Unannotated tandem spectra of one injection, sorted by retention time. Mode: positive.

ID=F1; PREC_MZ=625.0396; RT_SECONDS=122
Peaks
| 622.029 | 100 |
| 623.032 | 18 |
| 540.006 | 12 |
| 477.989 | 5 |
| 558.017 | 4 |
$$$$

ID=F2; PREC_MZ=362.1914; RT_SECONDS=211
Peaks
| 362.190 | 100 |
| 227.060 | 28 |
| 89.060 | 22 |
$$$$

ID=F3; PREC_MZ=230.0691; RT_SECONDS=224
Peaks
| 160.990 | 100 |
| 105.031 | 95 |
| 179.000 | 58 |
| 149.057 | 47 |
| 197.012 | 26 |
| 147.982 | 24 |
| 215.021 | 19 |
| 77.038 | 13 |
| 165.991 | 13 |
| 100.990 | 11 |
| 161.995 | 10 |
| 106.037 | 7 |
| 116.999 | 7 |
| 163.023 | 7 |
| 119.003 | 5 |
$$$$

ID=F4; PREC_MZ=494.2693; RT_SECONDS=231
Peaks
| 494.270 | 100 |
| 491.252 | 2 |
| 491.756 | 1 |
$$$$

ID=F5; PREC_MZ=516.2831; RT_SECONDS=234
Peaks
| 516.283 | 100 |
| 211.167 | 6 |
| 135.114 | 6 |
| 109.103 | 5 |
| 175.148 | 4 |
| 513.293 | 3 |
| 513.773 | 3 |
$$$$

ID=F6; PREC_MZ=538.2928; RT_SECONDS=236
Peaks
| 538.296 | 100 |
| 535.282 | 2 |
| 535.782 | 1 |
$$$$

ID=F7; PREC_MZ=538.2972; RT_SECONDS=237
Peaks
| 538.297 | 100 |
| 538.796 | 41 |
| 537.266 | 4 |
$$$$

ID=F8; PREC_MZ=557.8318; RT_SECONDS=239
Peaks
| 89.057 | 100 |
$$$$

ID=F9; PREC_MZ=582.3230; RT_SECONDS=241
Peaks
| 582.322 | 100 |
| 579.819 | 2 |
| 558.017 | 2 |
| 133.086 | 2 |
| 365.140 | 1 |
| 144.076 | 1 |
| 366.142 | 1 |
$$$$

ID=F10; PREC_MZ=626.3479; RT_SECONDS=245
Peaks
| 623.031 | 100 |
| 626.350 | 28 |
| 624.035 | 23 |
| 541.006 | 11 |
| 559.019 | 5 |
| 622.028 | 5 |
| 478.987 | 4 |
$$$$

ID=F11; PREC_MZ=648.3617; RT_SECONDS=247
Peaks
| 648.364 | 100 |
| 337.103 | 10 |
| 233.076 | 5 |
$$$$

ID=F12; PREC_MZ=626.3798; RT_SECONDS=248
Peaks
| 623.031 | 100 |
| 624.033 | 25 |
| 541.006 | 12 |
| 622.029 | 4 |
| 151.039 | 3 |
$$$$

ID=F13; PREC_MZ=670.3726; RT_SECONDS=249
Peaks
| 670.375 | 100 |
| 622.026 | 7 |
| 120.080 | 4 |
$$$$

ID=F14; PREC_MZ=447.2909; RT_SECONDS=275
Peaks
| 447.291 | 100 |
| 179.003 | 8 |
| 160.989 | 6 |
| 261.108 | 5 |
$$$$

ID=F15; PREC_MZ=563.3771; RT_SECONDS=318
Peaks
| 563.375 | 100 |
| 561.349 | 8 |
| 135.079 | 4 |
$$$$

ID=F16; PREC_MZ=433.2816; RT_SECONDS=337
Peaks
| 137.045 | 100 |
| 431.247 | 8 |
| 415.265 | 8 |
| 243.064 | 5 |
$$$$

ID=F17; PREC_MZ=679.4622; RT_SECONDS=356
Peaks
| 679.459 | 100 |
| 365.135 | 5 |
$$$$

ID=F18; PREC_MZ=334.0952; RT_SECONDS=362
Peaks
| 149.058 | 100 |
| 105.032 | 83 |
| 160.990 | 50 |
| 179.001 | 33 |
| 197.011 | 19 |
| 150.062 | 9 |
| 249.042 | 7 |
| 106.036 | 7 |
| 215.021 | 6 |
| 267.053 | 5 |
| 161.994 | 4 |
| 180.004 | 3 |
$$$$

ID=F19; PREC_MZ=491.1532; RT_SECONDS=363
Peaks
| 149.058 | 100 |
| 334.095 | 86 |
| 105.032 | 71 |
| 475.106 | 61 |
| 371.080 | 26 |
| 160.990 | 23 |
| 476.110 | 15 |
| 179.001 | 15 |
| 267.053 | 11 |
| 249.042 | 11 |
| 150.062 | 10 |
| 335.098 | 9 |
| 197.011 | 9 |
| 372.083 | 5 |
| 106.036 | 5 |
| 389.090 | 5 |
| 327.052 | 5 |
| 345.063 | 4 |
| 477.111 | 4 |
| 353.070 | 4 |
| 215.022 | 4 |
| 273.077 | 3 |
$$$$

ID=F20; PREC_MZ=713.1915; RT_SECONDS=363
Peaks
| 399.074 | 100 |
| 337.104 | 23 |
| 400.078 | 20 |
| 417.085 | 16 |
| 371.080 | 9 |
| 338.107 | 9 |
| 418.088 | 5 |
| 149.059 | 4 |
| 249.043 | 3 |
$$$$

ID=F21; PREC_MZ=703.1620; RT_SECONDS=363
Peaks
| 389.046 | 100 |
| 407.056 | 76 |
| 391.043 | 32 |
| 409.054 | 29 |
| 390.048 | 20 |
| 408.060 | 19 |
| 149.059 | 8 |
| 267.053 | 7 |
| 249.042 | 7 |
| 392.047 | 6 |
| 410.054 | 6 |
| 337.099 | 6 |
| 179.000 | 5 |
| 371.078 | 5 |
| 160.990 | 5 |
$$$$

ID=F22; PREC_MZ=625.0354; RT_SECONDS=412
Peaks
| 622.028 | 100 |
| 625.032 | 23 |
| 623.030 | 20 |
| 540.007 | 12 |
| 477.989 | 4 |
| 558.016 | 3 |
$$$$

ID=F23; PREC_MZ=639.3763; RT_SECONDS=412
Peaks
| 639.375 | 100 |
| 595.680 | 6 |
| 595.347 | 5 |
| 133.084 | 4 |
| 637.368 | 3 |
| 596.349 | 3 |
| 596.008 | 2 |
| 610.692 | 2 |
| 637.702 | 2 |
| 343.221 | 2 |
| 600.668 | 2 |
| 600.992 | 2 |
| 89.058 | 2 |
| 291.229 | 2 |
| 536.974 | 2 |
| 337.202 | 1 |
| 451.222 | 1 |
| 177.112 | 1 |
| 610.029 | 1 |
| 319.189 | 1 |
| 338.210 | 1 |
| 166.088 | 1 |
$$$$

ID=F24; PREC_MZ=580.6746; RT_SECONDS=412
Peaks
| 580.671 | 100 |
| 578.666 | 10 |
| 579.003 | 8 |
| 133.084 | 5 |
| 89.059 | 3 |
| 177.112 | 2 |
| 451.233 | 2 |
| 121.063 | 2 |
| 407.202 | 1 |
| 578.366 | 1 |
| 124.079 | 1 |
| 495.253 | 1 |
| 144.076 | 1 |
| 578.863 | 1 |
| 102.067 | 1 |
| 539.282 | 1 |
| 166.089 | 1 |
| 363.174 | 1 |
| 247.205 | 1 |
| 463.249 | 1 |
| 80.054 | 1 |
| 331.172 | 1 |
$$$$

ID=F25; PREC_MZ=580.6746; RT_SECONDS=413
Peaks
| 580.673 | 100 |
| 578.666 | 10 |
| 579.002 | 9 |
| 133.086 | 3 |
| 578.365 | 3 |
| 121.064 | 2 |
| 495.259 | 2 |
| 451.226 | 2 |
| 578.866 | 2 |
| 247.204 | 2 |
| 177.110 | 2 |
| 407.206 | 1 |
| 536.646 | 1 |
| 271.153 | 1 |
| 102.066 | 1 |
| 536.983 | 1 |
| 233.071 | 1 |
| 538.622 | 1 |
| 89.059 | 1 |
| 291.232 | 1 |
| 166.089 | 1 |
| 147.080 | 1 |
$$$$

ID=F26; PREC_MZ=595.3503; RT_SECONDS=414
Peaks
| 595.351 | 100 |
| 593.344 | 8 |
| 593.675 | 6 |
| 133.085 | 4 |
| 551.318 | 4 |
| 89.059 | 4 |
| 551.655 | 3 |
| 233.068 | 3 |
| 551.987 | 3 |
| 556.978 | 2 |
| 592.351 | 2 |
| 565.995 | 2 |
| 541.966 | 2 |
| 407.213 | 2 |
| 566.658 | 1 |
| 121.063 | 1 |
| 271.146 | 1 |
| 277.089 | 1 |
| 287.146 | 1 |
| 155.097 | 1 |
| 166.087 | 1 |
| 335.179 | 1 |
$$$$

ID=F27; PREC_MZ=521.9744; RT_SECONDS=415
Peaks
| 521.973 | 100 |
| 519.966 | 19 |
| 520.302 | 17 |
| 133.085 | 8 |
| 89.059 | 6 |
| 233.073 | 5 |
| 463.254 | 4 |
| 419.224 | 4 |
| 507.283 | 4 |
| 121.064 | 4 |
| 247.205 | 4 |
| 407.205 | 3 |
| 155.067 | 3 |
| 331.174 | 3 |
| 287.147 | 3 |
| 277.099 | 3 |
| 519.378 | 2 |
| 144.077 | 2 |
| 315.182 | 2 |
| 451.232 | 2 |
| 375.204 | 2 |
| 363.178 | 2 |
$$$$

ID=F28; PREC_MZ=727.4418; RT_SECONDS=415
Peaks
| 727.439 | 100 |
| 133.085 | 3 |
| 247.206 | 1 |
| 177.113 | 1 |
| 724.431 | 1 |
| 89.059 | 1 |
| 291.234 | 1 |
| 121.065 | 1 |
| 724.936 | 1 |
| 124.081 | 1 |
$$$$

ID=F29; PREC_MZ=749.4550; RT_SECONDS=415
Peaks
| 749.454 | 100 |
| 133.086 | 1 |
| 89.059 | 1 |
| 746.449 | 1 |
| 177.112 | 1 |
| 746.943 | 1 |
| 247.209 | 1 |
| 291.229 | 1 |
| 683.414 | 1 |
| 747.453 | 1 |
| 166.090 | 1 |
| 121.063 | 1 |
| 102.068 | 1 |
$$$$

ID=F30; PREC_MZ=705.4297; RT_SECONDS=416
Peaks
| 705.429 | 100 |
| 133.086 | 2 |
| 702.417 | 1 |
| 89.060 | 1 |
| 177.113 | 1 |
| 702.924 | 1 |
| 291.233 | 1 |
| 703.424 | 1 |
| 247.204 | 1 |
$$$$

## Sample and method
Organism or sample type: Homo sapiens
MS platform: maXis
Sample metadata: clinical group: pregnant; material: vaginal swab; treatment: before probiotic supplement; method: C18 RP-UHPLC, positive, Bruker maXis Impact
Dataset: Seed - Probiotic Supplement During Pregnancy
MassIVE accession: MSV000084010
